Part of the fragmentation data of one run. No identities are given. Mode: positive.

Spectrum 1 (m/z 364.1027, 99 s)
strong (>30%): 239.0703 285.0758
medium (5-30%): 240.0737 286.0791
weak (<5%): 129.1022 136.0757 152.0567 257.0808 299.0914 311.0549 329.0656

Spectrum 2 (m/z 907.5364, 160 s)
strong (>30%): 214.1187 313.1871 383.2039 412.2558 496.2883 662.3992 719.4198 907.5358
medium (5-30%): 110.0713 195.0876 251.1502 525.3397 634.4041 790.4570

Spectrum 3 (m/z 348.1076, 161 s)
strong (>30%): 223.0755 269.0809
medium (5-30%): 224.0788 231.1493 313.0708
weak (<5%): 110.0713 134.0964 203.1543 270.0842

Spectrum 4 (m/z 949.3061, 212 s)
strong (>30%): 706.1614 718.1616 736.1723 845.2979 875.3087
medium (5-30%): 566.1023 688.1512 700.1508 719.1656 737.1750 815.2894 827.2868 857.2984 876.3122

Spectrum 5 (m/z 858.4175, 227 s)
strong (>30%): 360.1921 361.1955 840.4100 858.4205
medium (5-30%): 263.1390 264.1430 362.1980 398.2487 559.2879 575.2844 778.4106 796.4205 822.3994 841.4107

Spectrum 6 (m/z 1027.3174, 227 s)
strong (>30%): 714.1900 875.3106 893.3212
medium (5-30%): 475.0999 544.1202 696.1796 845.2994 857.2972 863.3128 876.3169 894.3236 911.3311 912.3314
weak (<5%): 858.3019

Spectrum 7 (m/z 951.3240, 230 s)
strong (>30%): 706.1616 718.1619 736.1719 847.3135 877.3236
medium (5-30%): 566.1021 688.1512 700.1507 719.1649 737.1743 817.3030 829.3017 859.3119 878.3250

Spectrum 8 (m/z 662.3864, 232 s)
strong (>30%): 234.1239 249.1712 277.1661 390.2502
medium (5-30%): 229.1548 278.1696 342.2390 362.2552 391.2538
weak (<5%): 211.1444 235.1279 250.1747

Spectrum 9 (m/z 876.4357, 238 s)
strong (>30%): 858.4202 859.4236 876.4314
medium (5-30%): 549.3024 577.2986 664.3283 796.4186 797.4221 814.4306 815.4304 830.4252 840.4095 841.4119 848.4372

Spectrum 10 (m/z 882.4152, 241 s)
strong (>30%): 808.4176 809.4208
medium (5-30%): 790.4069 802.4082 820.4186 846.3960 864.4081
weak (<5%): 650.3497 791.4125 803.4105 821.4191 865.4121

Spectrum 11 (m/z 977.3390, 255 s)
strong (>30%): 688.1517 706.1617 718.1617 736.1721 873.3287 903.3393
medium (5-30%): 566.1031 700.1512 719.1638 737.1741 843.3184 855.3193 874.3316 904.3421

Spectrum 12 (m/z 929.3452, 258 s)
strong (>30%): 857.2996 875.3108 893.3209 894.3248
medium (5-30%): 457.0897 475.0995 544.1215 600.1992 612.1999 630.2107 714.1907 845.2997 863.3118 876.3138

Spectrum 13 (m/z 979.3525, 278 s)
strong (>30%): 706.1615 718.1619 736.1722 875.3448 905.3554
medium (5-30%): 566.1030 688.1510 700.1516 719.1647 737.1747 845.3344 876.3475 887.3444 906.3588

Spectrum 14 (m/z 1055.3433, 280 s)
strong (>30%): 714.1895 903.3420 921.3522 922.3564
medium (5-30%): 457.0889 475.1016 696.1809 715.1890 873.3284 885.3294 891.3398 904.3456 939.3632 940.3667

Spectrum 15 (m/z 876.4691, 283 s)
strong (>30%): 577.3345 595.3458 613.3556 746.3929 840.4482 858.4620 876.4605
medium (5-30%): 419.2648 447.2599 578.3374 605.3288 614.3568 796.4537 802.4665

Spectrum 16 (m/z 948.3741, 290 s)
strong (>30%): 687.1846 858.3273 874.4249 876.3366 894.3469 912.3563
medium (5-30%): 442.0836 466.1047 669.1735 705.1945 830.3278 875.4244 886.3743 895.3459

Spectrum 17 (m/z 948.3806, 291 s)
strong (>30%): 874.4261
medium (5-30%): 466.1063 669.1728 687.1883 705.1959 828.4193 844.4124 856.4135 858.3264 875.4279 876.3400 894.3462 895.3484 912.3567

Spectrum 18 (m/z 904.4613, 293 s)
strong (>30%): 843.4641 887.4541 888.4568
medium (5-30%): 578.3374 606.3323 607.3348 614.3584 661.2974 825.4537 844.4670 859.4591 869.4435 870.4464 877.4694

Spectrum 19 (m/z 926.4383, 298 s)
strong (>30%): 852.4433
medium (5-30%): 694.3727 834.4326 846.4332 853.4474 864.4429 890.4260 891.4232 908.4327 909.4323
weak (<5%): 847.4374 926.4457

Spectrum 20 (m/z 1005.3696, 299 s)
strong (>30%): 688.1512 706.1620 718.1620 736.1720 901.3605 931.3712
medium (5-30%): 566.1033 700.1511 719.1650 737.1750 871.3496 902.3640 913.3606 932.3740

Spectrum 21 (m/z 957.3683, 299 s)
strong (>30%): 457.0882 714.1902 885.3320 903.3420 904.3442 921.3530 922.3548
medium (5-30%): 544.1209 628.2310 640.2307 658.2394 696.1797 873.3329 891.3396

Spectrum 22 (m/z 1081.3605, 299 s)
strong (>30%): 714.1904 929.3577 947.3676 948.3678
medium (5-30%): 457.0884 475.1003 544.1213 654.2427 696.1801 899.3481 911.3424 917.3527 930.3601 965.3748

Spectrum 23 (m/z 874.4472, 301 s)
strong (>30%): 856.4419 874.4516
medium (5-30%): 447.2606 455.2869 577.3336 605.3295 630.2849 692.3614 710.3707 728.3810 746.3932 812.4520 838.4306 857.4349

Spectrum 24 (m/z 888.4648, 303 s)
strong (>30%): 870.4576 888.4677
medium (5-30%): 455.2860 577.3356 589.3345 605.3305 644.3008 808.4570 826.4673 827.4719 834.4343 852.4469 853.4495 871.4598

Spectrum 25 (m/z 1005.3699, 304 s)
strong (>30%): 566.1039 706.1609 718.1620 736.1718 901.3598 931.3699
medium (5-30%): 688.1520 700.1505 719.1653 737.1736 871.3504 902.3629 913.3589 932.3723

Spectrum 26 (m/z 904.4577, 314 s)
strong (>30%): 886.4513 904.4617
medium (5-30%): 577.3347 595.3460 605.3309 613.3549 660.2974 746.3895 824.4493 842.4621 858.4556 868.4371 876.4681 887.4543

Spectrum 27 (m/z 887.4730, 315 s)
strong (>30%): 869.4606 870.4609 887.4716
medium (5-30%): 463.2906 481.3023 603.3488 617.2888 631.3450 639.3700 667.3652 807.4616 825.4706 851.4484 868.4473

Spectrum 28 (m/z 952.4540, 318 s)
strong (>30%): 878.4591 879.4624
medium (5-30%): 264.1190 720.3917 860.4486 872.4481 890.4606 916.4342 934.4476
weak (<5%): 246.1085 861.4506 891.4634 917.4377 935.4475

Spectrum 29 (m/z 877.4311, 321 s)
strong (>30%): 859.4221 877.4329
medium (5-30%): 437.2766 447.2599 455.2867 577.3347 605.3301 613.3566 633.2648 746.3934 797.4230 815.4333 841.4130 860.4263

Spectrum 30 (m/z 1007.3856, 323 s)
strong (>30%): 706.1616 718.1620 736.1721 903.3760 933.3870
medium (5-30%): 566.1035 688.1503 700.1519 737.1747 873.3651 885.3663 904.3797 915.3758 934.3886

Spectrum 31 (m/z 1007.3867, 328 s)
strong (>30%): 706.1618 718.1616 736.1725 903.3762 933.3857
medium (5-30%): 566.1029 688.1514 700.1500 719.1653 737.1738 873.3668 904.3784 915.3755 934.3890

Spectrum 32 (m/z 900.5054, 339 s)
strong (>30%): 882.4943 900.5042
medium (5-30%): 483.3180 599.3538 617.3646 628.3042 635.3764 704.3944 722.4044 820.4875 838.5044 846.4642 864.4819 883.4953

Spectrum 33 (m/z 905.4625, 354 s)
strong (>30%): 887.4553 905.4651
medium (5-30%): 447.2976 475.2916 606.3329 633.2665 711.3775 729.3861 831.4661 843.4644 851.4346 859.4609 869.4413 888.4578

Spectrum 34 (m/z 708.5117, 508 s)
strong (>30%): 495.2661 551.3284 607.3914
medium (5-30%): 439.2030 496.2695 552.3323 608.3945 663.4543 664.4559
weak (<5%): 123.0417 123.0804

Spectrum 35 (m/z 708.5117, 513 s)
strong (>30%): 495.2660 551.3284 607.3913
medium (5-30%): 439.2038 496.2691 552.3318 608.3950 663.4539
weak (<5%): 664.4576

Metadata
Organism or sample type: Pseudomonas sp. GV021
Instrument: Q Exactive
Preparation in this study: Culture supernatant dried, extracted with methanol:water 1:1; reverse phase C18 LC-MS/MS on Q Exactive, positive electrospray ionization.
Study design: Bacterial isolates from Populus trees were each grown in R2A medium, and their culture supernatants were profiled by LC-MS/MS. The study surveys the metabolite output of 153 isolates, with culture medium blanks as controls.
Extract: methanol-water (1:1)
Medium: R2A
Method: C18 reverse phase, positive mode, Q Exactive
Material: culture supernatant
Strain: Pseudomonas sp. GV021
Dataset: Populus trees 153 microbial isolates
Accession: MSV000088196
